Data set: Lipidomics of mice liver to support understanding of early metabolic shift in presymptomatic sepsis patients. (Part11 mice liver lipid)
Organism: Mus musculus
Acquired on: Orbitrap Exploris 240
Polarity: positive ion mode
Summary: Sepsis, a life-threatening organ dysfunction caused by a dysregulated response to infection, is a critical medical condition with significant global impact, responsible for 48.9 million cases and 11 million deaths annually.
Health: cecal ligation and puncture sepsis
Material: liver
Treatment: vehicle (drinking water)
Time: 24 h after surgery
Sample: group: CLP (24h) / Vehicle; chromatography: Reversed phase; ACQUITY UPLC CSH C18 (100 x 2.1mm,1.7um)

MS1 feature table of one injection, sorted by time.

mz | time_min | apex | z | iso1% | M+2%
771.572 | 11.00 | 4.3e5 | 1 | 35 | -
739.524 | 11.00 | 2.8e5 | 1 | 75 | -
762.601 | 11.01 | 1.8e5 | 1 | 55 | -
778.572 | 11.04 | 2.0e5 | - | - | -
755.502 | 11.05 | 2.4e5 | - | - | -
685.436 | 11.05 | 2.3e5 | 1 | 59 | -
701.409 | 11.06 | 1.9e5 | 1 | 60 | -
670.188 | 11.08 | 3.4e5 | 1 | 68 | 47
746.606 | 11.10 | 9.6e5 | - | - | -
969.206 | 11.13 | 1.8e5 | 1 | 80 | 57
774.253 | 11.13 | 1.7e5 | - | - | -
968.205 | 11.14 | 1.8e5 | - | - | -
747.609 | 11.15 | 4.4e5 | - | - | -
1048.201 | 11.15 | 2.5e5 | - | - | -
1045.205 | 11.18 | 6.9e5 | - | - | -
1072.233 | 11.19 | 1.7e5 | 1 | 100 | 95
806.569 | 11.22 | 6.6e5 | 1 | 50 | -
825.620 | 11.22 | 6.3e5 | 1 | 28 | -
824.617 | 11.25 | 1.2e6 | - | - | -
800.617 | 11.25 | 1.1e6 | 1 | 50 | 14
540.453 | 11.25 | 4.2e5 | 1 | 35 | -
608.526 | 11.25 | 4.0e5 | 1 | 46 | 10
613.481 | 11.26 | 3.7e5 | - | - | -
629.455 | 11.26 | 2.5e5 | 1 | 43 | -
710.572 | 11.39 | 4.4e5 | 1 | 55 | -
863.252 | 11.39 | 3.7e5 | 1 | 79 | 47
715.527 | 11.39 | 2.3e5 | 1 | 58 | -
282.905 | 11.40 | 3.6e5 | - | - | -
855.150 | 11.40 | 2.1e5 | 1 | 82 | 76
838.217 | 11.42 | 6.5e5 | 1 | 43 | -
862.251 | 11.42 | 4.4e5 | - | - | -
689.512 | 11.43 | 7.7e5 | 1 | 49 | 14
705.486 | 11.43 | 5.7e5 | - | - | -
712.289 | 11.44 | 3.1e5 | 1 | 66 | 47
712.587 | 11.46 | 4.6e5 | 1 | 47 | -
596.526 | 11.46 | 3.1e5 | 1 | 42 | -
601.480 | 11.47 | 2.4e5 | 1 | 39 | -
639.496 | 11.52 | 1.4e6 | - | - | -
655.470 | 11.53 | 9.8e5 | 1 | 42 | -
662.572 | 11.53 | 8.1e5 | 1 | 47 | 17
